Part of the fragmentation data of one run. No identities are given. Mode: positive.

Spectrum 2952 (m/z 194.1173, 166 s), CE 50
M/Z | Abund [%]
48.1234 | 84
56.1508 | 100
60.6585 | 74
63.4579 | 77
69.8478 | 84
75.3092 | 73
79.9600 | 93
93.6796 | 79
135.0442 | 94

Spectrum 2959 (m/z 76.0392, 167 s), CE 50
M/Z | Abund [%]
45.4711 | 86
47.8697 | 100

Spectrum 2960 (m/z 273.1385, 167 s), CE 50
M/Z | Abund [%]
55.8919 | 21
61.7016 | 18
90.4742 | 17
143.4332 | 20
163.5791 | 21
180.0800 | 39
228.3988 | 44
228.4297 | 100
264.3457 | 18

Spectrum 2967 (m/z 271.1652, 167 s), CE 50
M/Z | Abund [%]
53.5629 | 6
58.9720 | 7
62.2001 | 7
89.3548 | 6
228.4173 | 100

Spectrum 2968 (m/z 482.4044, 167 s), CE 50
M/Z | Abund [%]
51.8743 | 57
105.8385 | 50
116.6532 | 51
170.9225 | 48
228.4122 | 100
247.9171 | 50
296.9160 | 54

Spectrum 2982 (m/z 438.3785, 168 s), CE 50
M/Z | Abund [%]
56.9156 | 17
60.2878 | 18
116.3166 | 15
136.7079 | 15
138.6443 | 17
186.2737 | 20
228.4170 | 100

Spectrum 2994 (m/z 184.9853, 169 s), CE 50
M/Z | Abund [%]
43.8369 | 100
73.1772 | 83
78.3042 | 84
135.6625 | 80

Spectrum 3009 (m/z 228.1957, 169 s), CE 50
M/Z | Abund [%]
100.2381 | 100

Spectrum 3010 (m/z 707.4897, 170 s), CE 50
M/Z | Abund [%]
115.1210 | 85
153.9198 | 88
206.0156 | 93
296.0331 | 86
500.4002 | 100

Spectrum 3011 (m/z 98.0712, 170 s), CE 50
M/Z | Abund [%]
65.2649 | 29
66.9226 | 30
68.5859 | 27
82.5624 | 31
84.0163 | 28
84.7442 | 30
98.0714 | 100

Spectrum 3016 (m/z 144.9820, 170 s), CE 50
M/Z | Abund [%]
44.8518 | 80
46.1308 | 80
49.2485 | 84
49.4999 | 82
51.4538 | 90
53.4909 | 79
63.9942 | 83
101.8291 | 83
121.9662 | 100

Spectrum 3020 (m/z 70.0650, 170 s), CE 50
M/Z | Abund [%]
43.9033 | 3
70.0650 | 100

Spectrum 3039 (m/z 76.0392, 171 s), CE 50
M/Z | Abund [%]
47.8419 | 100
55.7647 | 99
61.1957 | 95

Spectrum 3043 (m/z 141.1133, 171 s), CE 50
M/Z | Abund [%]
57.3859 | 72
67.4780 | 75
112.0866 | 70
141.1139 | 100

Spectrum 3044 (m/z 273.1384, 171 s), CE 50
M/Z | Abund [%]
69.3089 | 22
79.6013 | 23
106.6257 | 21
167.0735 | 31
180.0806 | 42
228.4274 | 100
269.8000 | 27

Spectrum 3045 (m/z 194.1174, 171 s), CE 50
M/Z | Abund [%]
51.4561 | 56
55.5553 | 63
135.0441 | 100
157.3649 | 65
168.3768 | 68

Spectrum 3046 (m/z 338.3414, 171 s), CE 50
M/Z | Abund [%]
59.0659 | 99
81.0702 | 98
98.0964 | 88
164.0449 | 100

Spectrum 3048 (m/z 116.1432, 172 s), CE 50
M/Z | Abund [%]
70.0650 | 100

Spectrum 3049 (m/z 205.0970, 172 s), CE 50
M/Z | Abund [%]
55.6481 | 94
88.8861 | 92
119.2229 | 100

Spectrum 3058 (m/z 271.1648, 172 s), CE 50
M/Z | Abund [%]
52.7851 | 37
55.6634 | 38
71.4706 | 42
228.4102 | 100
230.3957 | 44

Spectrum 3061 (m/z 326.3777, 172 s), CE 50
M/Z | Abund [%]
94.4838 | 27
124.0963 | 21
166.7134 | 23
228.4086 | 100

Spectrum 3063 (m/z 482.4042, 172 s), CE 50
M/Z | Abund [%]
51.4715 | 11
54.8762 | 11
60.8433 | 13
94.6370 | 12
228.4175 | 100
295.1864 | 12
416.1890 | 12

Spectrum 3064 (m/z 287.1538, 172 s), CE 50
M/Z | Abund [%]
152.9703 | 42
180.0818 | 100
181.0869 | 50
202.9124 | 45
235.2271 | 44

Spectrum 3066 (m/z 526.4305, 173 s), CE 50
M/Z | Abund [%]
89.0596 | 88
138.8940 | 67
244.0100 | 73
320.9568 | 71
424.9098 | 100

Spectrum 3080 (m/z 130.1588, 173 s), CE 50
M/Z | Abund [%]
84.0443 | 100
84.0808 | 41
103.0400 | 10
110.8749 | 9
130.1591 | 15

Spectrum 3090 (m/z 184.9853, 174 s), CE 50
M/Z | Abund [%]
43.0619 | 88
106.6258 | 90
163.2035 | 100

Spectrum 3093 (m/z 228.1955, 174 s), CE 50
M/Z | Abund [%]
59.9560 | 95
95.1854 | 97
136.4656 | 100

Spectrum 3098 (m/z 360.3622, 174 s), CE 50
M/Z | Abund [%]
68.5572 | 53
86.7535 | 54
91.0541 | 56
92.1357 | 55
95.4212 | 52
97.2827 | 54
124.7856 | 54
144.3715 | 50
228.4143 | 100

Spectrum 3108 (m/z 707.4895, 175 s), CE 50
M/Z | Abund [%]
142.9576 | 39
163.9121 | 39
228.4024 | 46
228.4270 | 100

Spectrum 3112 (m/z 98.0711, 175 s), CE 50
M/Z | Abund [%]
44.3099 | 87
82.7308 | 87
90.5435 | 72
92.2501 | 81
98.0705 | 100

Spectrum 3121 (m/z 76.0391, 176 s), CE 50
M/Z | Abund [%]
43.6805 | 100
55.7805 | 94

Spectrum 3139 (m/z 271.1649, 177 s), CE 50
M/Z | Abund [%]
53.0839 | 25
54.7114 | 25
64.8085 | 21
70.7956 | 22
88.1336 | 27
97.5471 | 22
114.7694 | 28
228.4131 | 100

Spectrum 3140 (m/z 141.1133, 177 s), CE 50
M/Z | Abund [%]
52.0509 | 98
52.4996 | 100
58.1361 | 93
96.3234 | 95
124.9888 | 96

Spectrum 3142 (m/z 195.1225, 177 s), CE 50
M/Z | Abund [%]
52.1635 | 100
54.5564 | 87
55.5036 | 82
98.0591 | 90
123.1340 | 84

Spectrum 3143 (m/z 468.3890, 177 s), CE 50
M/Z | Abund [%]
50.4473 | 12
108.8143 | 12
226.1731 | 11
228.4174 | 100

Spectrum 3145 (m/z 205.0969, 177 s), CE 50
M/Z | Abund [%]
48.8863 | 84
67.8319 | 87
73.0469 | 83
127.7571 | 100
129.0561 | 83
156.7146 | 82

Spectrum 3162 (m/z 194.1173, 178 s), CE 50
M/Z | Abund [%]
50.5212 | 57
56.8812 | 62
134.7566 | 59
135.0433 | 100
137.5287 | 61
163.7515 | 62

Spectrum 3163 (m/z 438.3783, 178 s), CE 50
M/Z | Abund [%]
67.0104 | 100
74.9948 | 81
93.0313 | 87
99.0027 | 78
193.8212 | 81
408.0141 | 88

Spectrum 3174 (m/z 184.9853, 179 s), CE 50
M/Z | Abund [%]
84.3274 | 100
121.2533 | 100

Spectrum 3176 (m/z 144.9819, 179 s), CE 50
M/Z | Abund [%]
40.7893 | 100
54.2056 | 75
69.3118 | 89
70.9524 | 94
86.2458 | 78
94.3063 | 79

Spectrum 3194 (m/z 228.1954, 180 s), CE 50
M/Z | Abund [%]
91.2540 | 100

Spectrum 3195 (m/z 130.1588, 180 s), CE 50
M/Z | Abund [%]
55.9324 | 6
84.0442 | 100
84.0807 | 27
130.1593 | 8

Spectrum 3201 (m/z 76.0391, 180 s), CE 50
M/Z | Abund [%]
47.2267 | 94
48.2726 | 92
60.3930 | 100
64.9441 | 82

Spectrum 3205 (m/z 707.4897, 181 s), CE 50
M/Z | Abund [%]
97.1033 | 69
108.8576 | 61
158.3342 | 64
228.4089 | 100
228.4342 | 87

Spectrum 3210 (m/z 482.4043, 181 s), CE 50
M/Z | Abund [%]
75.4948 | 42
121.6025 | 47
228.4034 | 56
228.4279 | 100
307.8686 | 47

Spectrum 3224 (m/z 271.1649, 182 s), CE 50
M/Z | Abund [%]
70.0902 | 5
85.4789 | 6
87.6262 | 5
135.6248 | 6
217.0263 | 7
228.3959 | 25
228.4276 | 100

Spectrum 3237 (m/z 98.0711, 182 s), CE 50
M/Z | Abund [%]
54.5455 | 53
62.6253 | 60
89.6279 | 59
91.1339 | 56
95.0878 | 69
96.4142 | 53
98.0715 | 100

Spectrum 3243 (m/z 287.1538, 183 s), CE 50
M/Z | Abund [%]
90.3298 | 42
108.7574 | 42
180.0803 | 58
211.9615 | 39
228.4149 | 100
259.8640 | 40

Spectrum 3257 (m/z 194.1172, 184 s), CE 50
M/Z | Abund [%]
47.7858 | 90
55.6142 | 75
64.7937 | 84
69.6012 | 78
76.2054 | 100
76.2913 | 79
77.9589 | 80
123.6812 | 89

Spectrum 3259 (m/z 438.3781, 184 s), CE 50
M/Z | Abund [%]
55.2615 | 19
66.7229 | 15
69.9127 | 16
77.4057 | 14
93.1929 | 15
93.3572 | 14
127.5209 | 15
130.6292 | 16
228.4107 | 100
253.9136 | 15
359.2944 | 16

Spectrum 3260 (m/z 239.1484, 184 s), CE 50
M/Z | Abund [%]
56.6282 | 33
60.2091 | 31
80.5951 | 33
121.7990 | 32
130.2260 | 35
228.4138 | 100

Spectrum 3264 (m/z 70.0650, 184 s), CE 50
M/Z | Abund [%]
41.4244 | 3
70.0650 | 100

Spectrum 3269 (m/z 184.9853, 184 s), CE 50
M/Z | Abund [%]
50.9983 | 100
68.3431 | 98
70.6716 | 98
70.8600 | 89
127.5434 | 97

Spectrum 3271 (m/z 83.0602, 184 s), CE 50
M/Z | Abund [%]
42.0337 | 28
83.0602 | 100

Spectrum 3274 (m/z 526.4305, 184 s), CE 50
M/Z | Abund [%]
56.3126 | 19
83.8461 | 17
94.7800 | 18
106.9178 | 19
135.8696 | 21
228.4100 | 100
232.2709 | 21

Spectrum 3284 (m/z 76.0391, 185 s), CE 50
M/Z | Abund [%]
41.0493 | 99
43.1129 | 88
48.7876 | 97
73.9961 | 100

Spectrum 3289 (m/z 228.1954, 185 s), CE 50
M/Z | Abund [%]
55.5963 | 84
70.9858 | 97
107.2367 | 94
109.6390 | 100
112.5931 | 90
120.2299 | 90
182.2704 | 85

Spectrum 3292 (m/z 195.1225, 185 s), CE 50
M/Z | Abund [%]
45.0335 | 100
45.3814 | 78
46.7772 | 84
78.9086 | 96
80.3680 | 85
85.8517 | 95
99.6288 | 91

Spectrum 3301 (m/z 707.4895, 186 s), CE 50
M/Z | Abund [%]
166.2595 | 6
180.8541 | 6
228.3938 | 11
228.4244 | 100
376.3170 | 6

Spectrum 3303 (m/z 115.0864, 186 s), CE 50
M/Z | Abund [%]
42.4728 | 21
66.6187 | 25
70.0651 | 100
77.4195 | 27

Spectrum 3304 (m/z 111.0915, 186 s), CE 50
M/Z | Abund [%]
67.0766 | 26
111.0916 | 100

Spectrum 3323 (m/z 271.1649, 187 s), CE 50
M/Z | Abund [%]
70.0648 | 34
107.9744 | 22
157.7260 | 18
228.3990 | 53
228.4303 | 100

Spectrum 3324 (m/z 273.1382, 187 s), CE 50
M/Z | Abund [%]
94.8554 | 38
151.4865 | 38
167.0731 | 46
180.0813 | 100
202.6900 | 39
228.4249 | 55
249.6113 | 40
250.4474 | 38

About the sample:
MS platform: Thermo Orbitrap Exploris 240
Run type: blank
Run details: material: Bacterial cells
Title: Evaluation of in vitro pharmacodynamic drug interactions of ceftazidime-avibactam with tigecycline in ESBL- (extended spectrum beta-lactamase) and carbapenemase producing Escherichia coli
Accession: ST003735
